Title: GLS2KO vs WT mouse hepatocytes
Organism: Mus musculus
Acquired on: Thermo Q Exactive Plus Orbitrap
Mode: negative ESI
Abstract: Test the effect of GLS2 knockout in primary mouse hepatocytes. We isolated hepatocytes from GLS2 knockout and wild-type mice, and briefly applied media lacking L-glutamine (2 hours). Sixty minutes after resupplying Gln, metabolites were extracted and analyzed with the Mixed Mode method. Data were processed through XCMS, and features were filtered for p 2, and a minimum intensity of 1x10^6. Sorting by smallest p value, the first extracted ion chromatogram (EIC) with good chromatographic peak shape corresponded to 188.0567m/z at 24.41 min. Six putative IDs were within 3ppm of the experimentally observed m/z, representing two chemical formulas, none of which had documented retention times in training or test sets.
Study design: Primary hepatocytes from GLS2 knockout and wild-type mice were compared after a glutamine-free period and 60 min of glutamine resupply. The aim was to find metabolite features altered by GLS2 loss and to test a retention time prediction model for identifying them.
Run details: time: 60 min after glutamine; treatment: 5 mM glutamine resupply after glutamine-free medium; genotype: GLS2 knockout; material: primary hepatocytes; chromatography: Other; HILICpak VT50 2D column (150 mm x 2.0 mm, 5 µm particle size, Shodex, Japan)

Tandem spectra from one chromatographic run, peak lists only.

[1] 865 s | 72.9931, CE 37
-----
  72.573:81
  72.993:100
-----

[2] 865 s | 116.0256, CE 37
-----
  51.833:6
  60.805:6
  69.555:6
  89.015:97
  112.527:6
  116.026:100
-----

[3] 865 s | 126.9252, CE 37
-----
  126.905:100
-----

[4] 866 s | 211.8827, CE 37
-----
  56.051:3
  59.080:3
  126.905:100
  211.884:14
-----

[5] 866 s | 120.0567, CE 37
-----
  65.014:7
  120.057:100
-----

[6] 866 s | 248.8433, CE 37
-----
  98.949:100
  112.986:5
  126.905:11
  248.844:17
-----

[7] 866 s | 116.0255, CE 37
-----
  68.810:9
  71.600:11
  72.359:16
  73.029:100
  76.290:10
  90.010:74
  93.796:12
-----

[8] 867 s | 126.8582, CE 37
-----
  126.905:100
  127.049:1
-----

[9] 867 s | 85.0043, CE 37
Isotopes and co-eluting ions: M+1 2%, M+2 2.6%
-----
  57.993:6
  85.004:100
-----

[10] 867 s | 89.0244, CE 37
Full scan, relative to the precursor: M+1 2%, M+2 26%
-----
  55.577:8
  57.608:9
  60.139:10
  65.609:8
  72.356:18
  89.024:100
-----

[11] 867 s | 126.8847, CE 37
-----
  126.905:100
-----

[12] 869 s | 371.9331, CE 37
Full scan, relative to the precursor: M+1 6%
-----
  126.905:100
-----

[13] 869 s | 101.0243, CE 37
-----
  84.951:100
-----

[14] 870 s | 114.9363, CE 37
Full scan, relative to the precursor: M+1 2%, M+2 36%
-----
  72.574:2
  73.041:2
  114.936:100
-----

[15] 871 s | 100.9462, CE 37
-----
  57.034:1
  84.951:4
  100.946:100
-----

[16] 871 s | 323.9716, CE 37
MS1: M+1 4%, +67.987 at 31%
-----
  73.018:3
  126.905:100
  171.849:3
  251.950:7
-----

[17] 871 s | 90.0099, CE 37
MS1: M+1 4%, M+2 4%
-----
  50.049:13
  90.010:100
-----

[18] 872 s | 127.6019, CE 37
-----
  72.500:100
  78.065:67
  84.160:88
  86.616:79
  106.173:79
-----

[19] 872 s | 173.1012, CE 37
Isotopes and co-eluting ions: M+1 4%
-----
  75.009:100
  85.030:27
  86.033:29
  173.101:99
-----

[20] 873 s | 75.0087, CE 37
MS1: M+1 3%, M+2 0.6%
-----
  71.490:2
  72.993:7
  75.009:100
-----

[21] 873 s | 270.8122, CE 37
-----
  126.905:100
  270.813:1
-----

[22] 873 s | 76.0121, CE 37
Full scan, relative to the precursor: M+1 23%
-----
  65.851:9
  76.012:100
-----

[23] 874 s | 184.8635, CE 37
-----
  56.525:2
  72.466:7
  75.152:3
  86.758:3
  100.247:3
  111.808:2
  126.905:100
  151.234:3
  184.863:38
-----

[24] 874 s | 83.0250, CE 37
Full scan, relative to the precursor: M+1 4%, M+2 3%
-----
  52.348:1
  70.912:1
  73.202:2
  83.025:100
-----

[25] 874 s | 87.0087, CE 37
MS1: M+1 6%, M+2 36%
-----
  82.547:75
  87.009:100
-----

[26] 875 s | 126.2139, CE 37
-----
  64.220:37
  72.234:43
  72.237:66
  103.672:48
  126.210:100
-----

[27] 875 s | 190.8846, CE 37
-----
  51.806:2
  58.416:2
  60.445:2
  68.243:2
  85.241:3
  86.622:3
  93.485:2
  115.544:3
  123.576:2
  174.890:32
  190.885:100
-----

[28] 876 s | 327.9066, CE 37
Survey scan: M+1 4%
-----
  71.029:2
  126.905:100
-----

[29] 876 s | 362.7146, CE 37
-----
  71.217:26
  101.736:5
  126.905:73
  153.493:6
  354.414:6
  362.715:100
-----

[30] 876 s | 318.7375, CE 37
-----
  126.905:29
  197.082:3
  225.779:3
  318.738:100
-----

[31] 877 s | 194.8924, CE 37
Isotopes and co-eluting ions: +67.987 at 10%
-----
  126.905:100
  194.892:3
-----

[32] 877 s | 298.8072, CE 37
-----
  71.036:91
  76.930:12
  116.991:12
  126.905:100
  261.268:16
  263.013:15
-----

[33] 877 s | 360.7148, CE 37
-----
  126.905:75
  157.001:5
  278.849:6
  360.715:100
-----

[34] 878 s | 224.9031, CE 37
-----
  53.176:1
  56.463:1
  70.745:1
  76.786:2
  94.914:2
  116.255:2
  126.905:100
  224.903:2
-----

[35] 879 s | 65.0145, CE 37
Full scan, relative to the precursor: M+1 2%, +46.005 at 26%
-----
  64.006:6
  65.014:100
-----

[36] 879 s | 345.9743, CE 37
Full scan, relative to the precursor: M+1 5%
-----
  62.017:16
  100.946:100
  200.138:16
  225.211:17
-----

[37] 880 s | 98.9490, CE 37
-----
  82.954:4
  98.949:100
-----

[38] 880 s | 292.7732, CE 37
-----
  105.128:2
  126.905:100
  286.112:2
  292.774:25
-----

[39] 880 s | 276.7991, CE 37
-----
  126.905:100
  276.799:82
-----

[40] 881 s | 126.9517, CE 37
-----
  126.905:100
  127.050:1
-----
